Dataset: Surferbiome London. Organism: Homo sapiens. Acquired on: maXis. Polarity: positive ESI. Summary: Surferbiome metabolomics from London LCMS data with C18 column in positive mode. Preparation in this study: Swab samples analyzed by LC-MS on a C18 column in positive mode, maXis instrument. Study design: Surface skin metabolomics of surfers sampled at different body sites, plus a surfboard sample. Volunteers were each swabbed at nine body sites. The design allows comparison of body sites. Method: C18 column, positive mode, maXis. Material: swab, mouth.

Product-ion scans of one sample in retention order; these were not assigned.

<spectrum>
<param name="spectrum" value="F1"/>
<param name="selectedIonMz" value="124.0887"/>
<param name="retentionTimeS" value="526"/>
<masses>96.0460 116.0929 124.0881</masses>
<heights>6 1 100</heights>
</spectrum>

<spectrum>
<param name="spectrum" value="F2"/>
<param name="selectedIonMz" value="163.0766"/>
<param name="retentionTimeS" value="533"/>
<masses>105.0350 106.0399 116.9557 120.0805 121.8361 163.0787</masses>
<heights>40 25 19 27 16 100</heights>
</spectrum>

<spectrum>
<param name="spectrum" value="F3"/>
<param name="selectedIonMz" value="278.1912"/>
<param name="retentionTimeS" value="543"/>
<masses>83.0870 103.0905 106.0358 179.0921 191.0935 205.1016 218.1053 233.1350 235.1414 278.1925</masses>
<heights>10 8 8 10 10 18 11 23 11 100</heights>
</spectrum>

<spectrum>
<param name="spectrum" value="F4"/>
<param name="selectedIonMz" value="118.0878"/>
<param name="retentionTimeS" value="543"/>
<masses>89.0820 97.0187 107.0433 118.0884</masses>
<heights>6 6 12 100</heights>
</spectrum>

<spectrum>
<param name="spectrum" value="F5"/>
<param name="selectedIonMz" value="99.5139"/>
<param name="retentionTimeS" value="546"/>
<masses>79.9980 97.0111 99.5116</masses>
<heights>100 55 91</heights>
</spectrum>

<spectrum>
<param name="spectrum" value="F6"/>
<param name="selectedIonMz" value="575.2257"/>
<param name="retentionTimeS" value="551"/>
<masses>108.0883 117.0932 137.1077 175.1352 233.1772 261.1104 291.2181 337.1055 338.1076 365.1377</masses>
<heights>47 69 44 55 46 86 25 100 34 56</heights>
</spectrum>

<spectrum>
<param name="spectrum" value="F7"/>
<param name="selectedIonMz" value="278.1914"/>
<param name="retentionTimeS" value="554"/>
<masses>91.8994 105.0703 191.0875 193.1039 203.0903 205.1033 218.1077 233.1360 234.1362 278.1925</masses>
<heights>22 33 32 30 21 25 28 33 27 100</heights>
</spectrum>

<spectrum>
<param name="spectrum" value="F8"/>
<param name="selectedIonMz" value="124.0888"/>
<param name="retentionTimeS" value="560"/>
<masses>108.0639 124.0886</masses>
<heights>3 100</heights>
</spectrum>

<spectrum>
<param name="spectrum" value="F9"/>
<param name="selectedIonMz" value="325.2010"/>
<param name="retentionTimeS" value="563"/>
<masses>87.0452 111.0852 116.1211 192.1125 217.8827 233.9059 261.8907 267.1688 284.9132 325.2008</masses>
<heights>14 17 13 13 15 15 27 13 13 100</heights>
</spectrum>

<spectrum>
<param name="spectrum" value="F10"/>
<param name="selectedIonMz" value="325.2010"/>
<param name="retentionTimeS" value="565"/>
<masses>87.0452 96.9407 141.1437 217.0707 220.8829 233.1648 247.1270 261.8984 323.1878 325.1993</masses>
<heights>11 9 12 9 9 9 9 11 10 100</heights>
</spectrum>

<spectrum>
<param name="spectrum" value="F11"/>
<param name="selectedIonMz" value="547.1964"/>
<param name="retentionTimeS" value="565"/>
<masses>83.0654 87.0446 117.0957 233.0773 244.1238 337.1075 338.1117 389.3244 526.3553 544.8716</masses>
<heights>7 7 6 12 5 100 19 6 6 6</heights>
</spectrum>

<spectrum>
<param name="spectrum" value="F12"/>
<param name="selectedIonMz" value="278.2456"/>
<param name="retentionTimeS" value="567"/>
<masses>91.0723 129.0917 146.0855 166.1070 191.1225 192.1278 193.1385 218.1566 233.1780 278.2444</masses>
<heights>15 8 8 8 20 12 11 8 57 100</heights>
</spectrum>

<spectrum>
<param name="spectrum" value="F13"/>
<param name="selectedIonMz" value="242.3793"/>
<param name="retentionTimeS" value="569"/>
<masses>91.9996 136.1267 141.1456 165.1556 209.2460 224.2480 225.1928 228.8144 230.9608 237.7265</masses>
<heights>56 61 81 100 95 86 95 28 35 60</heights>
</spectrum>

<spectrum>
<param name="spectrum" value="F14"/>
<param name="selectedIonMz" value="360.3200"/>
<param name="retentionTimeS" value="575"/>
<masses>105.0754 163.1386 163.1618 164.1425 165.1460 190.9777 233.1171 343.2870 345.3391 360.3246</masses>
<heights>15 100 13 14 11 6 7 9 8 7</heights>
</spectrum>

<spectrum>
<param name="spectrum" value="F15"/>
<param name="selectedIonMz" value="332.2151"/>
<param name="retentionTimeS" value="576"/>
<masses>105.0561 106.0604 149.0895 149.1270 150.0941 151.0990 208.0340 233.1267 247.8930 315.1817</masses>
<heights>20 4 100 6 12 6 5 5 5 5</heights>
</spectrum>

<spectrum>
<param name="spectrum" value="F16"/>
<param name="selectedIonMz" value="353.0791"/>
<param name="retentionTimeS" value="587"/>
<masses>109.0970 127.1474 163.0758 217.0755 230.1412 236.9396 333.1960 334.2184 351.2148 353.0740</masses>
<heights>21 22 17 19 16 21 31 17 100 17</heights>
</spectrum>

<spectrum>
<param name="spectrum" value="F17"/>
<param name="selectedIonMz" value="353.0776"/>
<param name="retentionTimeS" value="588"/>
<masses>101.0680 151.1457 152.9989 267.1595 318.0087 329.9190 334.2405 351.1770 351.2151 351.2494</masses>
<heights>24 22 23 23 29 23 27 37 100 39</heights>
</spectrum>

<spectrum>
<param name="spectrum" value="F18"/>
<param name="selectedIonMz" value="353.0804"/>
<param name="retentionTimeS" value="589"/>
<masses>90.9589 173.1531 181.1294 216.9273 233.0890 266.1447 339.0526 351.1198 351.2160 353.0759</masses>
<heights>38 37 40 34 46 31 33 51 100 43</heights>
</spectrum>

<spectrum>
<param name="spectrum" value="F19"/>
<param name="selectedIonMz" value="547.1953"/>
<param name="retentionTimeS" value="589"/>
<masses>117.0936 166.1242 167.0684 195.1525 233.0792 234.0815 307.1506 337.1075 338.1128 339.1206</masses>
<heights>5 5 5 5 19 7 8 100 11 5</heights>
</spectrum>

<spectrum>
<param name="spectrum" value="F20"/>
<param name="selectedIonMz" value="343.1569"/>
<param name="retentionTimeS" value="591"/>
<masses>80.9842 105.0348 133.0872 163.0784 230.9783 241.2468 250.9225 328.2037 341.1920 341.2997</masses>
<heights>19 38 18 100 19 17 16 18 28 17</heights>
</spectrum>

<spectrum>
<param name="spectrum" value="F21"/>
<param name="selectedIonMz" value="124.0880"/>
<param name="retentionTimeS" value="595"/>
<masses>106.0654 124.0885</masses>
<heights>4 100</heights>
</spectrum>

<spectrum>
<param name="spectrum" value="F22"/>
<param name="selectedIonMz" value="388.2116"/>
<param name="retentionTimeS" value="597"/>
<masses>80.9500 98.1024 163.0779 184.8961 202.9054 252.8707 283.1467 311.2391 318.8956 386.1797</masses>
<heights>97 90 60 100 78 79 66 60 73 70</heights>
</spectrum>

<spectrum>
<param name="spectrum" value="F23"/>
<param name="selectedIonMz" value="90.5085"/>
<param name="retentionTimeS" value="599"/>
<masses>77.9522 78.0003 79.0023 79.0193 79.9996 87.0057 88.0060 88.0244 89.0018</masses>
<heights>4 9 5 10 4 100 28 18 6</heights>
</spectrum>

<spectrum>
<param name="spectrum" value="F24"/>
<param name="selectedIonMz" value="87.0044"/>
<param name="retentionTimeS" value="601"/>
<masses>74.9376 77.9999 79.0130 87.0043</masses>
<heights>11 20 4 100</heights>
</spectrum>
